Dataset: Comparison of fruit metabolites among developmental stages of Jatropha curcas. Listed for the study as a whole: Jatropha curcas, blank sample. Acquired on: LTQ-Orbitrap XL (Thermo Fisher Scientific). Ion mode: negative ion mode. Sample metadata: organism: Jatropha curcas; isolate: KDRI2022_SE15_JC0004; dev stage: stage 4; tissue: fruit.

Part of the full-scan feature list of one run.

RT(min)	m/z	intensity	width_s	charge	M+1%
20.70	925.093	9.0e4	14	1	41
20.70	613.110	7.9e4	9	-	-
20.70	797.102	7.8e4	7	-	-
20.70	589.060	7.5e4	9	-	-
20.73	1001.109	6.9e5	11	1	38
20.73	1178.427	3.4e5	33	1	54
20.73	698.214	2.7e5	33	-	-
20.73	693.296	2.0e5	7	-	-
20.73	409.149	1.9e5	9	-	-
20.73	853.090	1.4e5	14	2	97
20.73	367.103	1.2e5	9	-	-
20.73	630.549	9.8e4	10	-	-
20.73	172.098	9.4e4	9	-	-
20.73	1008.720	8.2e4	21	-	-
20.73	216.087	7.6e4	7	-	-
20.76	461.165	5.2e5	9	1	18
20.76	1448.787	1.8e5	21	1	77
20.76	1261.103	1.2e5	12	1	69
20.76	962.496	1.1e5	33	-	-
20.76	1273.121	1.1e5	7	-	-
20.76	971.337	1.0e5	7	-	-
20.76	1147.072	9.8e4	14	-	-
20.76	1019.061	9.6e4	12	2	62
20.76	599.105	8.9e4	14	-	-
20.76	563.139	8.6e4	7	-	-
20.76	401.022	7.5e4	52	-	-
20.76	209.055	7.4e4	25	-	-
20.79	307.139	3.5e5	9	-	-
20.79	801.077	2.9e5	19	1	38
20.79	403.196	2.3e5	9	-	-
20.79	639.053	1.7e5	9	2	64
20.79	581.149	1.6e5	7	-	-
20.79	1272.620	1.5e5	9	-	-
20.79	431.191	8.5e4	7	-	-
20.82	483.019	4.8e5	9	1	18
20.82	582.038	4.5e5	25	2	59
20.82	667.280	4.4e5	10	1	32
20.82	1087.051	2.8e5	16	1	51
20.82	1109.092	2.8e5	10	1	49
20.82	449.201	2.0e5	9	-	-
20.82	630.048	1.9e5	12	1	27
20.82	543.022	1.8e5	18	2	45
20.82	525.079	1.4e5	10	-	-
20.82	300.192	1.3e5	9	-	-
20.82	554.044	1.1e5	19	-	-
20.84	599.196	5.6e5	9	-	-
20.84	535.108	3.8e5	12	1	27
20.84	573.032	3.2e5	12	2	65
20.84	838.211	1.3e5	10	1	55
20.84	479.118	7.6e4	10	-	-
20.87	475.033	4.8e5	21	2	61
20.87	357.061	1.7e5	10	-	-
20.87	937.202	1.3e5	7	-	-
20.87	537.087	1.3e5	9	-	-
20.87	671.055	1.0e5	9	-	-
20.90	327.050	5.8e5	9	-	-
20.90	510.087	4.2e5	10	1	24
20.90	615.228	3.6e5	7	-	-
20.90	393.045	2.4e5	12	2	52
20.90	498.035	2.0e5	19	2	36
20.90	1015.088	1.4e5	14	1	54
20.90	1417.180	1.3e5	9	-	-
20.90	941.198	1.1e5	7	-	-
20.93	819.197	2.9e5	7	-	-
20.93	1415.165	1.4e5	7	-	-
20.96	393.176	2.8e5	9	1	16
20.96	628.187	2.4e5	9	1	30
20.96	742.285	1.4e5	7	1	50
20.96	429.152	1.0e5	7	-	-
20.96	829.289	1.0e5	5	-	-
20.96	613.144	8.9e4	12	-	-
20.96	1182.109	7.6e4	9	-	-
20.99	465.103	3.8e5	9	1	20
20.99	281.139	2.3e5	9	-	-
20.99	367.103	2.1e5	9	-	-
20.99	479.082	1.1e5	11	-	-
20.99	517.024	7.6e4	38	-	-
21.02	831.088	1.8e5	9	1	43
21.02	502.016	8.7e4	37	-	-
21.05	456.014	2.8e5	28	2	48
21.05	451.524	2.4e5	28	1	28
21.05	657.585	2.1e5	28	1	45
21.05	661.048	1.7e5	13	2	61
21.05	584.511	1.2e5	26	2	92
21.05	379.160	1.1e5	9	-	-
21.05	652.043	1.0e5	8	-	-
21.05	898.695	9.9e4	28	-	-
21.05	940.048	8.8e4	22	1	58
21.05	573.061	8.3e4	21	-	-
21.05	123.009	8.1e4	32	-	-
21.05	508.018	7.9e4	11	-	-
21.08	166.998	2.8e5	32	-	-
21.08	1066.074	1.9e5	17	2	101
21.08	442.017	1.3e5	21	2	55
21.08	298.983	1.2e5	28	-	-
21.08	1318.182	1.1e5	40	-	-
21.08	575.270	1.0e5	8	-	-
21.08	960.070	1.0e5	15	-	-
21.08	645.239	9.0e4	9	-	-
21.08	648.579	8.1e4	33	-	-
